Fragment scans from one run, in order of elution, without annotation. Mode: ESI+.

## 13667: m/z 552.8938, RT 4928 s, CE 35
Mass, Int.
276.2175, 4
374.2835, 100
375.3038, 12
403.2273, 5
404.6503, 16
405.3480, 40
406.3054, 7
423.2961, 9
477.3206, 4
493.8967, 4
506.1309, 27
506.9968, 6
508.0801, 3
510.4680, 3
515.3034, 5
520.5142, 3
534.1971, 41
535.3228, 21

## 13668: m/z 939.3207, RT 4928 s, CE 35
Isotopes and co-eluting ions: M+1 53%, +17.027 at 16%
Mass, Int.
308.2888, 15
395.3220, 16
431.0279, 16
506.4878, 17
520.6586, 30
598.2382, 15
604.6480, 17
633.4963, 33
670.8587, 18
673.5047, 19
694.6298, 18
793.6241, 31
811.7427, 27
877.1658, 23
882.5596, 27
910.4114, 29
922.5769, 100
923.7228, 39

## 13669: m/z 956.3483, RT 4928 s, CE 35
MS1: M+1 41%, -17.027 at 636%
Mass, Int.
585.3067, 35
611.3748, 42
631.4936, 48
647.9013, 35
677.2338, 57
724.4735, 32
726.3464, 38
765.5909, 34
790.5524, 33
808.5385, 68
826.3430, 37
862.5831, 56
881.4276, 33
898.9385, 33
910.2829, 35
927.4716, 35
937.4385, 59
938.4478, 100

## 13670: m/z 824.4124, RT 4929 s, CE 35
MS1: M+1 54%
Mass, Int.
271.2114, 8
308.1321, 26
463.2176, 9
481.3315, 7
483.5609, 9
566.4667, 14
582.2749, 9
659.4816, 10
660.3970, 10
678.1489, 8
685.6303, 8
695.4183, 17
713.4246, 6
788.4886, 17
789.5093, 16
793.2372, 8
806.4453, 77
807.4377, 100

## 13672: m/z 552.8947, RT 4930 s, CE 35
Mass, Int.
374.2921, 100
375.2642, 4
391.4348, 3
404.3508, 4
405.3857, 33
406.1999, 12
423.4028, 9
464.9926, 3
477.4286, 8
485.8729, 3
491.6564, 3
493.4017, 5
495.4816, 5
506.2641, 32
507.4144, 4
513.2184, 3
534.1741, 60
535.3404, 18

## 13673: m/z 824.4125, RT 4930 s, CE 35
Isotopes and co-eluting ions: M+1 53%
Mass, Int.
308.2428, 33
481.3965, 10
487.4302, 13
516.3962, 13
533.5449, 11
566.4131, 10
641.4532, 10
642.3976, 12
669.4490, 10
678.2883, 9
695.3052, 9
696.4041, 16
763.7668, 10
770.2616, 9
789.0012, 19
789.6296, 11
806.3349, 66
807.4240, 100

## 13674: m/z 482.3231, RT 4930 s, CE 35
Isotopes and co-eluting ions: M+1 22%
Mass, Int.
184.0255, 49
185.1165, 5
464.4256, 100
465.3789, 57

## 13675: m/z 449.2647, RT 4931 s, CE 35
Mass, Int.
169.0398, 8
203.1921, 5
298.0046, 5
311.2469, 5
336.8155, 11
337.4164, 100
377.2531, 7
379.3130, 5
389.3973, 7
391.4521, 6
403.1302, 13
405.1309, 9
413.1429, 13
417.3313, 6
419.7767, 6
421.0388, 6
431.3164, 77
432.3286, 5

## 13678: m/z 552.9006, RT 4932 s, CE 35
Mass, Int.
274.8912, 4
358.2241, 3
374.2093, 100
375.1410, 11
392.6792, 3
403.4356, 2
404.3617, 4
405.3864, 20
406.1887, 11
423.4288, 3
489.3273, 4
492.2673, 6
506.1908, 23
507.3186, 4
525.2845, 3
533.6268, 3
534.2917, 43
535.3510, 18

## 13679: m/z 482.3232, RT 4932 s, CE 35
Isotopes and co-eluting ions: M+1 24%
Mass, Int.
184.0566, 42
185.1313, 5
464.4673, 100
465.4353, 58

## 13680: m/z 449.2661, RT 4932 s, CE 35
Mass, Int.
168.8965, 18
187.1306, 9
276.9713, 9
302.2690, 12
309.9695, 9
360.3130, 15
361.3727, 15
367.0277, 9
377.4531, 7
389.4345, 17
391.2546, 25
412.8012, 7
413.4409, 14
416.1576, 7
420.4580, 9
421.3909, 7
431.3093, 100
432.4237, 11

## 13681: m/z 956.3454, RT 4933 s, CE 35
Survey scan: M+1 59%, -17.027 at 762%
Mass, Int.
365.0740, 28
405.3581, 29
551.4341, 40
609.5562, 44
629.3834, 85
630.5917, 100
631.3226, 38
648.4670, 51
663.1462, 29
800.4034, 54
808.6617, 96
836.9304, 38
893.9267, 32
895.5956, 30
911.2296, 45
923.7583, 96
924.4523, 39
937.4883, 53

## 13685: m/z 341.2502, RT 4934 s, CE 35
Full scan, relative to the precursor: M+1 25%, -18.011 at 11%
Mass, Int.
121.0672, 4
135.1480, 5
149.1601, 2
213.1982, 2
217.1346, 2
247.2356, 6
305.1859, 3
323.2604, 100

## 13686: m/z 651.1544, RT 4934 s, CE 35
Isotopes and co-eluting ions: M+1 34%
Mass, Int.
271.1179, 100
403.2892, 2
409.4946, 5
433.0214, 8
439.3390, 6
440.4461, 17
474.4225, 5
475.3012, 4
519.2164, 52
565.2021, 6
615.2770, 3
618.5722, 2
632.6501, 11
633.6774, 9

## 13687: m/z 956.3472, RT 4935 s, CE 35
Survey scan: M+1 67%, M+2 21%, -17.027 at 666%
Mass, Int.
365.1310, 35
507.4437, 42
565.9669, 38
567.0586, 52
619.5634, 47
622.8589, 45
631.6736, 39
662.7769, 85
752.8802, 39
801.1329, 38
801.7816, 41
839.7505, 72
841.3123, 32
913.3951, 100
921.7018, 57
938.0602, 65
938.7769, 68
939.7720, 69

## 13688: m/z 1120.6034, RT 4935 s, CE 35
Mass, Int.
383.9714, 14
528.7206, 13
585.5638, 18
645.7026, 25
766.2971, 27
878.0209, 27
887.6555, 9
959.0677, 10
988.0090, 9
991.5546, 18
1001.3130, 26
1014.4347, 10
1037.2114, 14
1058.6045, 16
1077.0117, 100
1085.0035, 8
1103.0627, 14
1109.7457, 43

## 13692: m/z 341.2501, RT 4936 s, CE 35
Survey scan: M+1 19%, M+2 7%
Mass, Int.
109.0625, 2
120.9200, 4
135.0065, 5
147.0257, 2
161.0468, 3
217.1853, 2
305.2613, 2
323.2521, 100

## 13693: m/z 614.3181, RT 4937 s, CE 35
Mass, Int.
256.9355, 17
295.0326, 16
423.5182, 15
424.3168, 13
427.1315, 14
487.1736, 13
540.4249, 14
551.8530, 13
553.3572, 21
554.7653, 32
556.9661, 14
560.4911, 13
570.6199, 13
577.9786, 25
595.3060, 85
596.4818, 100
597.4386, 15
604.8398, 29

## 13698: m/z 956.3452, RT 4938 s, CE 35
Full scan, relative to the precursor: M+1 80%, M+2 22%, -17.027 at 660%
Mass, Int.
271.1306, 28
337.2221, 30
525.3257, 95
647.5079, 37
662.8076, 62
773.4977, 49
777.6361, 29
809.6964, 68
810.3122, 36
827.4587, 66
832.8310, 27
869.8332, 45
886.8258, 44
895.7691, 79
897.3731, 55
938.5391, 100
939.1851, 68
939.8164, 35

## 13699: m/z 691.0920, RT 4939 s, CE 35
Mass, Int.
233.1544, 14
362.4354, 15
373.4182, 9
410.0987, 19
487.2598, 11
504.2583, 19
505.4632, 100
506.4630, 12
550.3646, 10
570.1558, 11
596.3530, 10
600.0936, 11
654.3244, 12
656.7095, 15
668.4468, 11
672.4893, 44
673.7043, 48
682.0343, 14

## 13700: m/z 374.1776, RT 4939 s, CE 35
Mass, Int.
203.1752, 22
256.1265, 30
268.2090, 14
278.2339, 8
302.2413, 19
312.2535, 22
313.2152, 27
314.3238, 12
323.2854, 9
324.3153, 13
328.2900, 38
330.2854, 17
338.3866, 9
341.2910, 47
342.4012, 12
355.3156, 19
356.2941, 100
357.3429, 20

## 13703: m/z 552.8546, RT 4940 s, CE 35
Mass, Int.
276.1511, 4
374.2509, 100
375.1975, 10
403.4213, 9
404.2122, 7
405.3192, 33
406.3820, 10
422.9556, 7
477.3740, 4
493.5358, 4
494.5186, 6
506.1938, 31
510.8635, 4
517.3607, 4
521.4626, 4
525.3324, 4
534.2755, 51
535.3261, 18

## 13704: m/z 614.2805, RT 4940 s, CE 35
Mass, Int.
250.8863, 11
269.2170, 12
361.1227, 9
381.2009, 11
462.4308, 13
488.2064, 13
507.4412, 14
525.3492, 12
539.3568, 9
540.3939, 8
547.9026, 9
568.2294, 17
576.5417, 9
578.6627, 12
585.5509, 11
595.3538, 51
596.4773, 100
597.3489, 15

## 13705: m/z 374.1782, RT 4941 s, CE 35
Mass, Int.
203.1031, 29
256.1566, 39
268.3220, 12
269.2476, 11
290.2233, 11
302.3342, 14
312.2126, 22
313.2756, 27
314.3110, 13
323.3260, 10
324.2775, 20
328.1254, 42
338.1777, 13
341.2863, 51
342.3555, 11
346.2540, 11
356.2884, 100
357.3604, 22

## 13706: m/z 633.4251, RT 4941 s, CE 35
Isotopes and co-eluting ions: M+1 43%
Mass, Int.
288.2088, 24
349.3722, 13
426.4552, 11
437.4050, 9
447.3792, 8
459.5090, 9
476.4368, 15
538.6559, 7
556.2640, 13
569.5084, 7
573.4319, 30
579.6019, 7
580.4364, 6
587.0410, 7
597.5859, 100
598.6744, 9
614.6186, 26
615.5636, 57

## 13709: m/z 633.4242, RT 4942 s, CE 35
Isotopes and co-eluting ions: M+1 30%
Mass, Int.
288.3409, 18
349.3537, 12
386.4155, 7
417.4017, 7
421.5145, 9
426.3779, 8
447.4623, 10
459.2314, 17
476.3658, 13
485.3423, 13
497.4517, 7
538.5391, 9
556.6358, 14
573.5363, 41
580.5976, 8
597.5445, 100
614.4666, 25
615.4638, 66

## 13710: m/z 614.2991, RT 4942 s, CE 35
Mass, Int.
371.1119, 16
372.6671, 20
402.2082, 21
453.2778, 16
483.2763, 34
502.1860, 23
539.3176, 22
540.3624, 16
547.6949, 18
552.8519, 17
553.9146, 17
568.3184, 28
581.6642, 18
583.4550, 27
587.4209, 20
595.5823, 74
596.6376, 100
597.3962, 39

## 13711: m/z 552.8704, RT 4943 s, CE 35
Mass, Int.
337.3981, 5
338.2960, 5
374.2539, 100
375.1906, 12
376.1298, 8
384.3967, 5
403.3512, 7
404.3969, 5
405.3527, 50
406.3318, 4
423.2758, 5
467.4981, 4
491.8358, 5
495.5434, 5
506.3421, 22
507.2558, 6
534.3316, 67
535.2897, 21

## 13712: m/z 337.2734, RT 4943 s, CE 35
Mass, Int.
107.0348, 21
109.0837, 35
120.9836, 44
123.0858, 22
133.1086, 23
135.1561, 20
147.0392, 31
149.1217, 34
161.0684, 35
163.1422, 31
175.1787, 35
245.2001, 41
263.2499, 66
279.0943, 29
296.1212, 18
309.3214, 15
319.2333, 100
320.2374, 33

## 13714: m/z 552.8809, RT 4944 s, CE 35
Mass, Int.
365.3358, 7
374.2925, 100
395.3321, 8
403.4760, 16
404.3224, 9
405.4272, 61
406.3573, 11
414.6519, 12
475.7400, 8
477.4930, 11
493.2961, 9
495.5910, 10
506.4447, 35
507.3058, 8
517.3919, 12
534.3648, 72
535.4106, 33
544.1090, 13

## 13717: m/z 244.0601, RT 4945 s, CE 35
Mass, Int.
144.1669, 13
145.1680, 10
148.1528, 13
173.0691, 19
174.0523, 20
184.0405, 25
187.1105, 12
188.1788, 20
198.1998, 42
202.0637, 25
202.9727, 62
209.2197, 20
211.9935, 22
214.2195, 19
215.9643, 44
226.0302, 100
227.2069, 100
229.2167, 22

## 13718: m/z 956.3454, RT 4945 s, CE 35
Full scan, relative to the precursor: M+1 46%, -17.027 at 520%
Mass, Int.
362.8248, 34
485.8123, 15
603.7360, 16
624.6225, 17
641.4900, 16
669.5162, 20
686.7567, 19
781.6176, 18
787.6750, 16
819.8914, 17
825.4970, 18
839.5097, 44
898.5345, 29
900.5244, 25
913.7047, 40
922.8461, 45
939.5949, 100
940.6094, 68

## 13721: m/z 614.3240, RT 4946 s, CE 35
Mass, Int.
287.2410, 26
360.7349, 32
371.1599, 35
385.2603, 18
395.3737, 17
441.4255, 23
483.5259, 29
539.3548, 42
553.4707, 43
555.4211, 17
567.8604, 21
569.6903, 26
581.5076, 19
586.1342, 18
595.4627, 100
596.3920, 88
597.3804, 24
598.7540, 17

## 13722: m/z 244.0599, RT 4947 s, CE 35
Mass, Int.
131.1279, 16
141.9404, 17
154.9624, 13
159.0566, 45
161.1683, 14
173.0239, 25
186.0818, 29
186.9055, 19
188.2177, 21
198.0224, 31
200.0630, 22
202.1508, 14
203.1028, 49
215.1038, 17
216.0443, 100
225.2297, 30
226.2755, 77
227.1792, 49

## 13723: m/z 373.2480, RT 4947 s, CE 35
Mass, Int.
203.0428, 29
220.0099, 6
282.1063, 7
287.3546, 6
290.3267, 8
295.2378, 6
302.2292, 5
313.2213, 31
314.1904, 8
323.2746, 8
324.2625, 23
330.2401, 7
338.2609, 11
341.2491, 53
345.3957, 8
354.3320, 8
355.2552, 20
356.2932, 100

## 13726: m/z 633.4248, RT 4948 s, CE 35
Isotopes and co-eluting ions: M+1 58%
Mass, Int.
288.2676, 17
349.1924, 21
426.3430, 12
437.4783, 7
447.4016, 7
459.3882, 15
476.4525, 11
485.4501, 19
515.6082, 9
538.5426, 10
556.6928, 10
573.5377, 33
574.6368, 11
580.5655, 13
597.5612, 100
598.5721, 41
615.5201, 52
616.6273, 22

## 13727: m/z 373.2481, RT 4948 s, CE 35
Mass, Int.
203.0591, 22
220.2085, 4
258.1710, 5
282.2832, 5
290.3170, 6
295.2260, 5
296.3195, 4
313.3295, 26
314.3692, 4
323.2468, 7
324.3549, 20
328.3629, 3
330.2701, 7
338.4153, 8
341.2932, 56
345.2867, 7
355.3384, 16
356.3053, 100

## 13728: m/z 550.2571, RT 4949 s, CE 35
Mass, Int.
179.0881, 3
307.9746, 3
403.2838, 100
421.1826, 11
475.3333, 8
515.4271, 2
531.3945, 4
532.4524, 9

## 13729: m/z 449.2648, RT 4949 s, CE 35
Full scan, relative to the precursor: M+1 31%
Mass, Int.
169.0250, 11
263.2613, 8
272.2698, 9
300.2419, 64
318.2634, 11
337.2954, 100
338.3131, 84
362.4170, 8
389.3853, 8
391.3087, 11
392.3665, 8
418.3625, 8
422.3654, 9
431.2029, 48
432.2441, 80
433.3019, 9
435.1839, 9
441.8170, 13

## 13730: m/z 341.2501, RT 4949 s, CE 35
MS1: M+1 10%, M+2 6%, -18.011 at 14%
Mass, Int.
175.1418, 2
205.1164, 2
243.1143, 2
247.2918, 6
284.2750, 3
302.1013, 3
307.3196, 8
314.3859, 5
325.3438, 100
326.3469, 5

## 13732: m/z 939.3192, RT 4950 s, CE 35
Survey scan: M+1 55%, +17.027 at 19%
Mass, Int.
613.5716, 4
631.5992, 38
632.5266, 9
662.1666, 6
680.1968, 26
681.3408, 9
773.6299, 6
774.4001, 7
791.5232, 22
792.5103, 8
800.2728, 100
801.3769, 39
809.5705, 3
818.2558, 19
819.2919, 6
906.7716, 4
920.6467, 15
921.6578, 7

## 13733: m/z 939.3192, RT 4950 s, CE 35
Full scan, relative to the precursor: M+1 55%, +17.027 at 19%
Mass, Int.
544.4894, 4
631.4846, 9
632.5292, 24
663.2473, 6
673.0130, 4
680.3566, 8
681.3613, 15
769.3793, 5
783.1778, 5
792.5497, 30
793.7691, 6
800.2300, 9
801.3365, 100
802.2122, 15
819.3071, 19
907.5163, 4
921.3071, 28
922.5386, 6

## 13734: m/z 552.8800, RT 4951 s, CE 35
Mass, Int.
312.3685, 11
374.2147, 25
383.2523, 13
404.3264, 17
405.3546, 100
406.4578, 15
423.1411, 11
450.7505, 11
452.6683, 14
477.1451, 21
478.7473, 11
479.5552, 12
493.2327, 15
495.9857, 16
502.1532, 16
518.6150, 18
534.3015, 50
535.4559, 52

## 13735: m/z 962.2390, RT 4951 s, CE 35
Mass, Int.
509.2276, 7
577.2482, 5
617.5765, 11
647.4628, 15
648.5140, 10
697.8721, 6
781.4801, 14
797.4246, 64
798.5715, 30
807.4545, 14
823.5208, 10
841.4366, 100
842.4237, 45
912.3820, 5
915.3432, 8
926.7649, 5
943.4053, 26
945.3691, 10

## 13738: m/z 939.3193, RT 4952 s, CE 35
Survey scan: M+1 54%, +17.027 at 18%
Mass, Int.
529.3705, 4
614.6380, 4
631.4719, 48
632.3204, 4
634.6088, 4
662.2966, 12
680.2094, 37
774.5303, 9
775.4507, 5
791.5750, 45
792.7206, 8
800.2458, 100
801.3974, 43
809.5087, 6
818.2937, 15
819.2564, 12
920.5297, 14
921.5949, 11

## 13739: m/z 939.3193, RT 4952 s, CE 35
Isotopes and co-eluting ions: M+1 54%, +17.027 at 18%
Mass, Int.
589.2419, 8
631.9708, 15
632.6812, 26
677.2146, 9
680.4481, 16
681.3908, 21
682.5565, 9
773.3004, 8
792.6196, 52
800.4269, 42
801.3109, 100
802.2863, 30
818.7374, 17
819.4062, 8
868.4365, 8
921.3950, 31
922.4426, 12
923.5865, 9

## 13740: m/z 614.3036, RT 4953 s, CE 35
Mass, Int.
360.7830, 18
369.0387, 14
386.4093, 14
412.2432, 38
419.8165, 14
441.3331, 16
444.8633, 19
567.5302, 23
568.3893, 14
569.3051, 19
570.3759, 21
571.5246, 23
577.4058, 19
583.0059, 16
595.6097, 100
596.5436, 52
597.6907, 25
604.2374, 15

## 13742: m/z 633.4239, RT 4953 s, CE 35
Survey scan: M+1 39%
Mass, Int.
349.2806, 20
399.2813, 6
426.3776, 7
437.5031, 7
447.4978, 7
459.4145, 12
476.5573, 13
485.3656, 11
498.4585, 7
538.5812, 8
556.5485, 12
573.5843, 36
574.5515, 16
580.6575, 12
597.5091, 100
598.5901, 46
615.5504, 49
616.6157, 24

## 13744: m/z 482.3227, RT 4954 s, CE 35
Mass, Int.
184.0849, 32
464.3795, 100

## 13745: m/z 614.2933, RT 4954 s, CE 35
Mass, Int.
315.0472, 21
361.0160, 40
371.0942, 49
393.1584, 25
411.0354, 41
478.1522, 26
479.3318, 28
501.4673, 45
526.2451, 29
545.7977, 24
567.6863, 23
568.4611, 23
570.3270, 32
574.5998, 27
589.3513, 21
595.6949, 100
596.4976, 75
597.5788, 38

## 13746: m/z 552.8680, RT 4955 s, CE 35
Mass, Int.
374.2657, 45
403.1964, 16
405.3696, 100
415.2134, 16
423.3398, 21
449.9485, 19
450.9401, 25
477.3594, 17
488.3008, 16
496.2740, 17
505.8456, 18
517.7128, 22
518.5508, 14
520.4911, 19
521.4362, 14
522.2173, 15
534.3050, 76
535.2011, 74

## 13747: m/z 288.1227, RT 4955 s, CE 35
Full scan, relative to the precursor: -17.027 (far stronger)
Mass, Int.
190.0580, 17
202.1488, 18
203.0559, 100
204.0177, 98
207.0262, 14
216.1858, 13
230.1440, 13
231.2563, 12
244.0615, 12
245.1978, 12
247.1471, 11
255.1761, 30
256.2483, 11
260.2184, 34
269.2159, 33
270.1511, 62
271.0765, 61
279.2810, 33

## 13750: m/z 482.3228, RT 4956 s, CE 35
Mass, Int.
184.0972, 36
240.0694, 3
449.2584, 2
451.3233, 2
463.5054, 6
464.4535, 100

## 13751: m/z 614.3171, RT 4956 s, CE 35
Mass, Int.
219.0297, 16
327.2311, 19
360.9495, 25
411.1273, 39
473.3963, 23
485.4302, 15
501.6009, 25
502.4693, 26
525.8123, 17
535.5906, 22
542.1025, 15
554.3657, 19
567.4067, 31
568.4754, 23
580.2805, 22
583.0080, 17
595.3670, 50
596.5081, 100

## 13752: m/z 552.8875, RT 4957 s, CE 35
Mass, Int.
362.3412, 15
374.1273, 17
383.1976, 19
403.3665, 28
404.3835, 29
405.4330, 100
406.2738, 15
417.1812, 33
423.2629, 16
448.5192, 17
450.4492, 21
506.3934, 19
507.2842, 25
516.3310, 21
518.4954, 25
521.5231, 14
534.3375, 96
535.3034, 53

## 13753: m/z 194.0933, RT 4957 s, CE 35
Mass, Int.
134.0197, 4
161.1131, 3
162.0746, 8
163.0624, 16
164.9558, 6
179.0199, 100

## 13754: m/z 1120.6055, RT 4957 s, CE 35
Mass, Int.
310.0005, 18
360.1740, 26
570.2382, 21
606.8330, 20
731.8516, 100
825.8314, 50
901.8628, 22
927.2363, 21
946.9504, 23
988.0265, 25
1020.5664, 69
1040.7333, 29
1073.8043, 85
1075.7549, 19
1076.3743, 26
1091.9268, 53
1103.1506, 58
1106.5776, 21

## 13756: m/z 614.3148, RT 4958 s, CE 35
Mass, Int.
283.3173, 20
411.3570, 38
418.3947, 18
479.1271, 23
482.3362, 16
501.5638, 20
524.0699, 15
528.3275, 17
551.2078, 25
553.6044, 16
568.0070, 42
569.2820, 16
571.7288, 20
581.5402, 24
595.5524, 64
596.4235, 100
597.1694, 15
604.9875, 19

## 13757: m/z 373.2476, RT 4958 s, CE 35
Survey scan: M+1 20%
Mass, Int.
203.0421, 31
220.0861, 5
290.2803, 10
295.2847, 5
313.2870, 26
314.2575, 13
323.3198, 8
324.2885, 24
325.3104, 7
328.2969, 5
330.2621, 7
338.3038, 9
341.3582, 53
342.3618, 17
345.3577, 6
355.3391, 13
356.3058, 100
357.4053, 26

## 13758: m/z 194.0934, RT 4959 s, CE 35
Mass, Int.
134.0804, 4
161.0291, 4
162.0192, 8
163.0345, 17
165.0203, 5
179.0246, 100

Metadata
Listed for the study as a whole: Petroselinum crispum, blank sample
Mass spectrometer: LTQ-FT (Thermo Fisher Scientific)
Sample: organism: Petroselinum crispum; tissue: root; cultivar: Paramount; treatment: cultivation shelf grown
Data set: LC-MS analysis of parsley
